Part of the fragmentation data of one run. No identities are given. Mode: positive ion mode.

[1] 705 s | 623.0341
strong (>30%): 331.9680 476.0132 540.0108
medium (5-30%): 248.9782 393.9743 413.9591 475.9585 477.9966 558.0179 558.0380

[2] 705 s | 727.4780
strong (>30%): 727.4849
medium (5-30%): 487.1539 647.9539 686.3990 711.1555 724.5058 725.1001 725.1512 725.4699 725.5913

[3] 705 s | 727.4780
strong (>30%): 727.4851
medium (5-30%): 173.0791 683.9575 685.4324 686.4432 724.8510 725.1522 725.4687 725.8198
weak (<5%): 724.9236

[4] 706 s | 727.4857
strong (>30%): 121.9463 163.0944 235.0639 261.0591 304.1865 724.7895 725.1177 725.2773 725.4561 725.5565

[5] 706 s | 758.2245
strong (>30%): 184.0747 221.0869 239.1038 281.0504 299.0638 300.0484 355.0714 359.0300 415.0259 756.5066

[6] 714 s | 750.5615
strong (>30%): 453.2290 579.3539 580.3560 705.4869 706.5045
medium (5-30%): 328.0783 579.3107 661.2418 705.4350 725.8045

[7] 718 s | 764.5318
strong (>30%): 579.3693 705.4797 727.4779
medium (5-30%): 226.9480 453.3002 579.5318 580.3661 705.5253 727.6217 728.4764

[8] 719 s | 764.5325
strong (>30%): 579.3810 705.5173 727.4919
medium (5-30%): 184.0764 453.2281 706.5007 725.4653 747.0112 762.4843 764.5346

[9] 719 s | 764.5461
strong (>30%): 705.5104 727.4924
medium (5-30%): 115.8922 453.2290 579.3870 705.4526 705.5950 706.5061 723.5129 762.6324

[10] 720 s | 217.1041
strong (>30%): 217.1071
medium (5-30%): 96.0923 124.0621 136.0863 157.0535 159.1114 173.1059 175.1110
weak (<5%): 126.1014

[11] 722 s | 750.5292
strong (>30%): 705.4870 706.4879 706.5364
medium (5-30%): 579.3460 579.3812 580.3511 705.6191 707.5294 725.1387 748.5266

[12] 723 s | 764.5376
strong (>30%): 453.2230 705.4901 727.4719 727.5634
medium (5-30%): 184.0637 327.0748 579.3067 579.3668 580.3751 706.4686

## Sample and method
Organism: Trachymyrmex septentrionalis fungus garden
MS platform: maXis
Study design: Fungus garden extracts from Trachymyrmex septentrionalis ant colonies were profiled by LC-MS/MS to test an ion identity networking workflow. The design is observational across colonies, with methanol blanks and a standard mix.
Latitude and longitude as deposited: 33.08 N, 81.77 W
Method: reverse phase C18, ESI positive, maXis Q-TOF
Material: fungus garden
Extract: dichloromethane-methanol 2:1
Title: IIN - Fungus-growing T. septentrionalis Gardens Extracts LC-MS/MS
Repository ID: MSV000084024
